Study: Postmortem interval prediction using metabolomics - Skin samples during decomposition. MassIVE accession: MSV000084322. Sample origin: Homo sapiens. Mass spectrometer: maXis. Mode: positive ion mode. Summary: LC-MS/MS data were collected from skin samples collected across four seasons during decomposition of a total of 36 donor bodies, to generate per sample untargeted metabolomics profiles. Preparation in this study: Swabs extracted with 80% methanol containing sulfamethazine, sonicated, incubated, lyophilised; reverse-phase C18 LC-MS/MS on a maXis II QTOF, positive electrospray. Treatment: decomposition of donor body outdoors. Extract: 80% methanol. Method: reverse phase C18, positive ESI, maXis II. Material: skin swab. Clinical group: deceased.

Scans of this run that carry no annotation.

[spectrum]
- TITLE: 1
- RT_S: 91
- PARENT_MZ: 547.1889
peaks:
406.835 [21],
371.170 [38],
369.148 [31],
365.142 [37],
339.123 [39],
339.059 [25],
338.115 [361],
338.073 [62],
337.105 [1000],
336.989 [63],
336.865 [36],
332.322 [39],
317.193 [25],
307.115 [22],
298.096 [64],
297.047 [30],
261.109 [22],
247.031 [25],
233.080 [260],
233.060 [107],
102.986 [64]

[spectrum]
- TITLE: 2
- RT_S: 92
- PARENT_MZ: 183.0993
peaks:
183.098 [1000],
165.075 [70],
159.963 [104],
142.960 [97],
141.959 [71],
137.063 [97],
123.048 [88],
109.106 [88]

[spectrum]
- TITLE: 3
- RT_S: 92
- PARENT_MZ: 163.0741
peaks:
163.073 [1000],
127.080 [143],
105.095 [52],
105.036 [822]

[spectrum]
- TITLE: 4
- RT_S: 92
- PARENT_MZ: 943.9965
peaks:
943.999 [1000],
906.812 [68],
809.869 [56],
800.949 [56],
773.895 [38],
688.132 [65],
663.365 [68],
658.146 [77],
654.671 [43],
458.084 [94],
432.911 [68],
322.993 [34],
298.767 [59],
267.146 [144]

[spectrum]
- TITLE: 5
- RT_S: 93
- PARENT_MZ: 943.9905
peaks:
941.979 [226],
902.000 [516],
865.010 [823],
800.664 [419],
734.681 [548],
733.859 [452],
732.360 [371],
713.611 [1000],
702.721 [290],
677.960 [371],
575.962 [307],
562.872 [613],
545.941 [548],
543.899 [742],
529.990 [646],
445.235 [710],
434.328 [806],
218.923 [790]

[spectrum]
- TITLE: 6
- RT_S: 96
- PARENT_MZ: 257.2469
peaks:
257.247 [1000],
240.144 [262],
240.112 [307],
239.141 [369],
199.095 [204],
163.072 [209],
163.051 [231],
130.125 [240],
105.033 [413],
97.060 [213]

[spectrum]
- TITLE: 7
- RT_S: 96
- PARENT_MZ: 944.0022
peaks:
943.989 [1000],
941.690 [25],
924.748 [35],
876.733 [37],
774.742 [34],
731.016 [30],
688.782 [37],
677.972 [46],
563.914 [30],
545.954 [39],
527.924 [62],
466.938 [66],
463.077 [51],
425.079 [64],
338.080 [83],
253.110 [123],
190.950 [113],
157.200 [57]

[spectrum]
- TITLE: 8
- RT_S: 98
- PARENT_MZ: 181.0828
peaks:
181.081 [1000],
165.061 [40],
162.091 [34],
159.960 [72],
155.023 [30],
95.087 [52]

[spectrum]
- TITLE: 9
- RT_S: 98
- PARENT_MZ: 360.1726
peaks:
358.001 [93],
344.153 [98],
339.234 [57],
339.190 [201],
312.143 [117],
256.001 [45],
233.068 [77],
197.060 [172],
177.093 [55],
164.092 [132],
163.074 [1000],
157.087 [146],
144.958 [115],
143.098 [115],
115.041 [170]

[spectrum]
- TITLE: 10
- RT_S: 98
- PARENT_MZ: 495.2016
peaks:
493.083 [33],
463.121 [56],
459.102 [24],
449.085 [42],
397.152 [26],
397.049 [34],
383.937 [48],
365.126 [61],
340.114 [69],
338.121 [33],
338.090 [171],
337.103 [1000],
337.028 [123],
311.041 [51],
306.125 [56],
285.061 [42],
281.140 [21],
271.082 [61],
266.107 [47],
255.059 [40],
233.064 [51],
227.001 [65],
225.102 [64],
213.975 [41],
183.064 [37],
122.123 [34]

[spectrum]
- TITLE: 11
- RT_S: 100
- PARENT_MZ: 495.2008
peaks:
447.101 [35],
380.130 [22],
365.131 [38],
353.180 [63],
339.127 [52],
338.108 [338],
338.054 [70],
337.100 [1000],
337.060 [192],
336.996 [32],
335.263 [36],
335.107 [59],
323.175 [57],
315.951 [70],
302.991 [40],
285.065 [71],
284.167 [29],
264.885 [64],
257.132 [65],
257.049 [53],
240.077 [89],
233.060 [48],
217.055 [23],
195.037 [91]

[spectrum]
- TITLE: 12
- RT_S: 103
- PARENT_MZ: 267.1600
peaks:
267.158 [1000],
265.259 [140],
260.832 [191],
251.203 [167],
249.184 [205],
249.153 [270],
247.083 [218],
245.036 [195],
237.030 [130],
229.043 [133],
227.040 [167],
220.086 [143],
183.069 [109],
158.087 [143],
147.114 [225],
115.049 [154],
111.117 [184],
99.080 [205],
94.063 [184]

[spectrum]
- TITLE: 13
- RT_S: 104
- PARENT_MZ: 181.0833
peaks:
163.067 [692],
159.969 [706],
159.907 [765],
133.024 [1000],
97.950 [647]

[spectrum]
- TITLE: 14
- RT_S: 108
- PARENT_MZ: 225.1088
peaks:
219.055 [488],
212.089 [1000],
207.132 [477],
207.069 [273],
206.049 [579],
203.023 [341],
191.043 [511],
178.087 [500],
177.108 [500],
169.074 [227],
160.916 [511]

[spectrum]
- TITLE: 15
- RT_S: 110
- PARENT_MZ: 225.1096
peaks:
209.158 [1000],
208.090 [598],
181.090 [184],
149.091 [368],
148.046 [287],
140.076 [368],
127.111 [793],
109.098 [379]

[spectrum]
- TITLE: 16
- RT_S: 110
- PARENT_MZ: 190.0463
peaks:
173.064 [757],
163.047 [473],
162.061 [1000],
155.067 [879],
154.187 [257],
131.977 [838],
127.078 [797]

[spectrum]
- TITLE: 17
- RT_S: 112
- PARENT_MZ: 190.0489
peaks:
172.131 [206],
162.903 [80],
162.054 [1000],
145.148 [469],
130.124 [394]

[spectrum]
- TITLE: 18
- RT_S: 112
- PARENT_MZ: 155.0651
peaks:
155.065 [1000],
83.089 [147]

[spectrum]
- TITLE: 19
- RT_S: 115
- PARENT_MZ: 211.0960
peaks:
211.092 [518],
195.148 [193],
193.127 [131],
193.027 [155],
190.995 [193],
172.863 [44],
168.053 [134],
150.068 [85],
150.047 [134],
149.057 [1000],
140.140 [167],
133.171 [62],
133.123 [139],
105.031 [147]

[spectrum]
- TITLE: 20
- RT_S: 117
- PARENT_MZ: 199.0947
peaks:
189.023 [405],
183.096 [421],
181.084 [1000],
180.000 [372],
176.954 [140],
165.082 [405],
152.111 [496],
109.094 [628],
97.068 [537]

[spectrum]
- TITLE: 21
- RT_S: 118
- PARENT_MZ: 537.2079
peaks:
519.272 [32],
516.738 [32],
427.250 [30],
379.998 [43],
372.760 [31],
365.116 [77],
365.079 [43],
339.111 [58],
338.108 [284],
338.035 [27],
337.168 [41],
337.100 [1000],
336.993 [28],
325.184 [54],
324.074 [38],
323.114 [36],
303.078 [85],
299.098 [32],
297.110 [28],
257.078 [26],
239.251 [48],
239.050 [38],
235.052 [38],
225.110 [77],
225.081 [58],
223.143 [44],
223.096 [132],
167.071 [29]

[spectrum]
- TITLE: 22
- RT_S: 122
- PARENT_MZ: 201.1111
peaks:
185.109 [400],
184.137 [940],
184.104 [539],
183.154 [304],
183.113 [1000],
183.061 [435],
176.966 [470],
172.054 [287],
165.093 [513],
147.077 [374],
142.106 [461],
139.078 [853],
137.099 [461],
130.968 [400],
128.932 [339],
118.942 [513],
101.064 [583]

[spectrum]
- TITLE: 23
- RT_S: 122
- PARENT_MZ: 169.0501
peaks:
169.047 [1000],
154.030 [28],
153.013 [60],
151.107 [49],
151.079 [54],
142.052 [18],
141.055 [207],
126.018 [110],
124.089 [49],
123.056 [30],
111.047 [36],
111.011 [51],
109.033 [43],
93.045 [34],
91.051 [56]

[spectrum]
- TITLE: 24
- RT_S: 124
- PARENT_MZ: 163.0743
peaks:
163.076 [1000],
105.031 [211]

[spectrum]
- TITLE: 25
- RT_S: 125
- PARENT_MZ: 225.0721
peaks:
225.071 [1000],
209.008 [52],
207.176 [43],
197.023 [40],
171.041 [71],
169.110 [59],
165.057 [33],
137.102 [48],
137.082 [50],
127.112 [70],
119.078 [42]

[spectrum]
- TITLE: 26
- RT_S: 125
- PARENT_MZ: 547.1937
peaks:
435.149 [50],
425.723 [52],
387.058 [46],
367.103 [70],
366.152 [54],
343.150 [56],
343.105 [63],
339.117 [72],
338.106 [325],
337.108 [1000],
337.002 [57],
336.103 [64],
329.076 [53],
299.158 [49],
299.095 [56],
280.105 [61],
269.080 [46],
246.083 [51],
241.038 [141],
234.080 [59],
233.073 [175],
225.072 [62],
225.059 [58],
210.103 [82],
204.157 [75],
203.072 [64],
169.023 [69],
167.019 [69]

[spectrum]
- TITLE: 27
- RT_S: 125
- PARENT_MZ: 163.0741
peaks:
163.071 [1000],
145.083 [68],
105.033 [254]

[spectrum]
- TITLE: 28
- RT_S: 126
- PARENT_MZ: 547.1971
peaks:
540.553 [32],
527.317 [38],
510.323 [37],
377.064 [29],
365.125 [49],
339.119 [69],
338.105 [154],
337.101 [1000],
337.053 [111],
336.994 [36],
335.183 [30],
327.058 [30],
323.121 [30],
322.102 [41],
315.106 [38],
309.116 [42],
305.169 [38],
293.947 [38],
289.070 [34],
253.109 [32],
234.082 [73],
233.124 [31],
233.081 [97],
233.059 [60],
226.144 [42],
205.035 [54],
204.149 [110],
185.176 [35]

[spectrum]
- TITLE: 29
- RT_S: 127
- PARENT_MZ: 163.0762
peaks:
163.073 [1000],
141.041 [95],
127.127 [101],
105.031 [64],
104.990 [101]

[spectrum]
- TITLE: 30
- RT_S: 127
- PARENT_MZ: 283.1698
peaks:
281.148 [486],
265.243 [542],
265.140 [496],
254.216 [606],
246.228 [716],
243.226 [486],
241.206 [486],
219.145 [597],
215.019 [725],
213.181 [468],
195.122 [679],
181.164 [661],
179.083 [569],
178.996 [514],
177.120 [808],
159.967 [551],
153.127 [670],
151.013 [496],
149.130 [725],
141.170 [505],
139.109 [578],
133.069 [542],
115.042 [606],
109.065 [523],
107.083 [1000],
107.063 [560],
99.044 [670],
93.068 [578]
